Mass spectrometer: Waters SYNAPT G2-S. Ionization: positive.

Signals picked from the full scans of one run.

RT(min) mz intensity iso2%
5.17 197.909 4.7e2 -
5.17 411.760 3.4e2 -
5.17 288.922 2.4e2 -
5.17 213.110 2.4e2 -
5.22 152.017 6.7e3 -
5.22 179.917 9.1e2 -
5.22 170.096 8.8e2 -
5.22 133.064 3.7e2 -
5.22 115.979 2.5e2 -
5.22 402.810 2.5e2 -
5.28 191.932 8.3e2 -
5.28 263.903 3.4e2 -
5.36 117.959 1.0e3 -
5.36 138.990 7.8e2 -
5.36 251.908 3.6e2 -
5.36 262.857 3.3e2 -
5.36 243.899 3.1e2 -
5.36 149.927 2.5e2 -
5.42 193.948 4.2e2 -
5.42 221.162 3.1e2 -
5.42 250.953 2.9e2 -
5.50 755.366 6.5e3 -
5.50 755.117 3.8e3 -
5.50 130.966 2.3e3 -
5.50 247.892 5.2e2 -
5.50 310.938 3.9e2 -
5.50 128.971 3.3e2 -
5.50 285.881 3.0e2 -
5.50 110.009 3.0e2 -
5.55 114.971 1.3e3 -
5.55 776.999 4.5e2 -
5.55 209.945 3.9e2 -
5.55 174.938 2.5e2 -
5.63 227.883 8.4e2 -
5.63 782.271 5.1e2 -
5.63 647.667 4.6e2 -
5.63 113.940 2.7e2 -
5.63 234.940 2.6e2 -
5.69 233.078 2.9e3 -
5.69 653.159 1.1e3 -
5.69 783.789 7.9e2 -
5.69 124.964 4.1e2 -
5.69 219.932 3.6e2 -
5.75 647.998 2.1e3 -
5.75 648.165 1.8e3 -
5.75 658.327 1.3e3 -
5.75 131.950 8.7e2 -
5.75 647.831 8.3e2 -
5.75 197.916 8.1e2 -
5.75 647.504 7.7e2 -
5.75 777.606 7.6e2 -
5.75 209.939 6.7e2 -
5.75 790.386 6.4e2 -
5.75 301.076 4.4e2 -
5.83 715.036 6.6e3 -
5.83 714.864 4.9e3 -
5.83 613.032 1.9e3 -
5.83 720.189 1.5e3 -
5.83 714.706 1.4e3 -
5.83 720.359 1.3e3 -
5.83 796.388 8.0e2 -
5.83 653.174 6.9e2 -
5.83 242.891 4.2e2 -
5.88 777.400 8.3e2 -
5.88 782.784 7.5e2 -
5.96 715.027 6.3e3 -
5.96 715.530 3.9e3 -
5.96 750.378 2.9e3 -
6.02 771.286 1.3e3 -
6.10 748.255 2.8e3 -
6.10 748.121 2.1e3 -
6.10 823.735 1.9e3 -
6.16 748.494 6.7e3 -
6.16 748.370 6.6e3 -
6.16 748.622 6.4e3 -
6.16 823.964 5.8e3 -
6.16 809.126 3.7e3 -
6.16 748.746 3.5e3 -
6.22 847.692 1.8e4 -
6.22 848.507 1.4e4 -
6.22 846.873 1.1e4 -
6.22 812.835 1.1e4 -
6.22 812.793 1.0e4 -
6.22 811.005 1.0e4 -
6.22 813.664 9.4e3 -
6.22 810.914 8.0e3 -
6.22 812.878 7.9e3 -
6.22 849.146 7.7e3 -
6.22 847.422 7.5e3 -
6.22 849.334 7.2e3 -
6.22 813.573 6.2e3 -
6.22 811.218 6.2e3 -
6.22 811.877 5.9e3 -
6.22 848.234 4.8e3 -
6.22 814.405 4.7e3 -
6.22 811.031 4.5e3 -
6.22 848.180 4.4e3 -
6.22 808.944 4.4e3 -
6.22 813.051 4.2e3 -
6.22 812.263 3.8e3 -
6.22 813.266 3.8e3 -
6.22 849.433 3.5e3 -
6.22 809.402 3.3e3 -
6.22 832.988 2.6e3 -
6.22 810.581 2.5e3 -
6.22 780.377 2.4e3 -
6.22 812.046 2.2e3 -
6.22 846.284 2.1e3 -
6.30 849.828 1.3e4 -
6.30 849.059 8.2e3 -
6.30 849.238 7.2e3 -
6.30 849.191 6.9e3 -
6.30 849.375 5.5e3 -
6.30 813.139 4.3e3 -
6.30 811.836 3.3e3 -
6.30 814.751 3.1e3 -
6.30 849.568 2.8e3 -
6.30 813.215 2.4e3 -
6.30 848.560 2.2e3 -
6.30 822.182 2.0e3 -
6.36 821.627 1.9e3 -
6.59 112.955 1.2e3 -
6.59 167.917 1.2e3 -
6.59 218.927 1.2e3 -
6.59 846.924 1.1e3 -
6.65 849.773 2.5e3 -
6.65 141.958 1.1e3 -
6.71 673.225 1.6e4 -
6.71 823.518 2.7e3 -
6.71 847.370 2.6e3 -
6.71 849.225 2.5e3 -
6.71 813.564 2.3e3 -
6.71 777.201 2.0e3 -
6.71 771.287 1.2e3 -
6.79 715.196 2.2e3 -
6.79 703.569 2.0e3 -
6.79 847.737 1.9e3 -
6.79 849.819 1.7e3 -
6.79 814.307 1.4e3 -
6.79 823.857 1.3e3 -
6.79 714.865 1.2e3 -
6.79 126.971 1.2e3 -
6.79 812.095 9.4e2 -
6.85 848.547 2.3e3 -
6.85 847.456 2.0e3 -
6.85 140.068 1.4e3 -
6.85 752.371 1.1e3 -
6.93 748.374 2.4e3 -
6.93 823.966 7.9e2 -
6.99 213.145 8.2e3 -
6.99 847.975 3.5e3 -
6.99 715.033 1.7e3 -
6.99 848.832 1.5e3 -
6.99 458.899 1.1e3 -
6.99 779.792 9.6e2 -
7.13 755.618 7.7e2 -
7.19 261.109 1.6e4 -
7.19 847.796 1.1e3 -
7.19 151.922 4.7e2 -
7.33 259.093 1.8e3 -
7.33 810.838 1.1e3 -
7.33 810.859 1.1e3 -
7.33 748.732 6.7e2 -
7.33 261.145 6.6e2 -
7.41 184.886 1.3e3 -
7.41 143.959 6.0e2 -
7.41 140.994 6.0e2 -
7.47 288.289 2.7e4 -
7.47 244.263 1.7e4 -
7.47 848.435 1.0e3 -
7.55 752.243 8.0e2 -
7.55 813.525 5.6e2 -
7.61 167.994 6.4e3 -
7.61 271.188 4.8e3 -
7.61 848.561 1.1e3 -
7.61 750.380 1.1e3 -
7.61 143.981 5.8e2 -
7.67 118.086 2.1e3 -
7.67 809.220 7.3e2 -
7.67 720.525 6.6e2 -
7.67 755.874 5.4e2 -
7.75 350.252 1.0e3 -
7.75 821.953 7.9e2 -
7.75 414.269 4.5e2 -
7.80 275.161 1.5e3 -
7.89 272.294 5.9e3 -
7.94 815.391 6.3e2 -
8.02 124.087 8.5e2 -
8.02 673.225 8.2e2 -
8.08 293.172 8.6e2 -
8.08 102.954 8.3e2 -
8.08 643.282 6.6e2 -
8.14 603.288 4.0e2 -
8.22 337.234 2.1e3 -
8.22 810.593 1.3e3 -
8.22 156.042 5.6e2 -
8.22 459.229 5.4e2 -
8.28 186.185 2.3e3 -
8.28 245.150 9.2e2 -
8.28 194.117 7.6e2 -
